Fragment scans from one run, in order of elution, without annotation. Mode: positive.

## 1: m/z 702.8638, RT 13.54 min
STRONG [> 25 %]: 90.9772, 158.9641, 226.9515
MEDIUM [5–25 %]: 219.2452, 362.9259
WEAK [≤ 5 %]: 79.9841, 129.9883, 226.9774, 539.4440

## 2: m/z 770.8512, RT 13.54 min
STRONG [> 25 %]: 90.9772, 158.9641, 226.9516
MEDIUM [5–25 %]: 218.0239, 362.9273
WEAK [≤ 5 %]: 82.0763, 129.9873, 226.9772, 294.9387, 303.3413

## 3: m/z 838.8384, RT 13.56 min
STRONG [> 25 %]: 90.9771, 158.9640, 226.9513
MEDIUM [5–25 %]: 220.7587, 362.9252
WEAK [≤ 5 %]: 83.8945, 129.9872, 294.9386, 730.8065, 786.2061

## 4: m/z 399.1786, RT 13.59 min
STRONG [> 25 %]: 399.1786
MEDIUM [5–25 %]: 142.9385, 303.3495
WEAK [≤ 5 %]: 80.9484, 136.9639, 153.1990, 303.3099, 319.2216, 319.9106, 358.1481

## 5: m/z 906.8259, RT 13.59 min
STRONG [> 25 %]: 90.9771, 158.9642, 226.9512
MEDIUM [5–25 %]: 74.0968, 362.9250, 372.0841, 430.9134
WEAK [≤ 5 %]: 309.9294, 342.2057, 730.4769

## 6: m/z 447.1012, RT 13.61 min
STRONG [> 25 %]: 142.9387, 218.1552, 311.1258
MEDIUM [5–25 %]: 90.9770, 106.9506, 303.3258, 352.1531
WEAK [≤ 5 %]: 71.0582, 248.7980, 311.0892

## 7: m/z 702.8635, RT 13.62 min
STRONG [> 25 %]: 90.9771, 158.9642, 226.9515
MEDIUM [5–25 %]: 303.3273, 362.9268
WEAK [≤ 5 %]: 101.8515, 129.9871, 226.9773, 294.9378, 371.1629

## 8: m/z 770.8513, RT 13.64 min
STRONG [> 25 %]: 90.9771, 158.9640, 226.9516
MEDIUM [5–25 %]: 226.9771, 362.9246
WEAK [≤ 5 %]: 74.0969, 129.1166, 260.8187, 294.9373, 676.5721

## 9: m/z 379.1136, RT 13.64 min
STRONG [> 25 %]: 142.9386, 218.0326, 311.1259
MEDIUM [5–25 %]: 90.9768, 352.1503
WEAK [≤ 5 %]: 55.0397, 121.9441, 129.0703, 184.8879

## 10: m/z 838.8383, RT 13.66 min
STRONG [> 25 %]: 90.9771, 158.9642, 226.9516
MEDIUM [5–25 %]: 294.9390, 362.9258
WEAK [≤ 5 %]: 87.0358, 371.1578, 430.9149, 736.7944, 764.1413

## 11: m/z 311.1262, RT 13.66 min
STRONG [> 25 %]: 142.9386, 311.1265
MEDIUM [5–25 %]: 217.1526, 217.1792
WEAK [≤ 5 %]: 184.8882, 303.3416

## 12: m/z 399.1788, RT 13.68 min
STRONG [> 25 %]: 142.9385, 399.1790
WEAK [≤ 5 %]: 114.1500, 211.0859, 303.3388, 340.2060

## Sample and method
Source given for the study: environmental samples
Instrument: Q Exactive
Material: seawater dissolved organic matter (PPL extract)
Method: LC-MS/MS positive mode, Q Exactive
Setting: CTD cast seawater
Title: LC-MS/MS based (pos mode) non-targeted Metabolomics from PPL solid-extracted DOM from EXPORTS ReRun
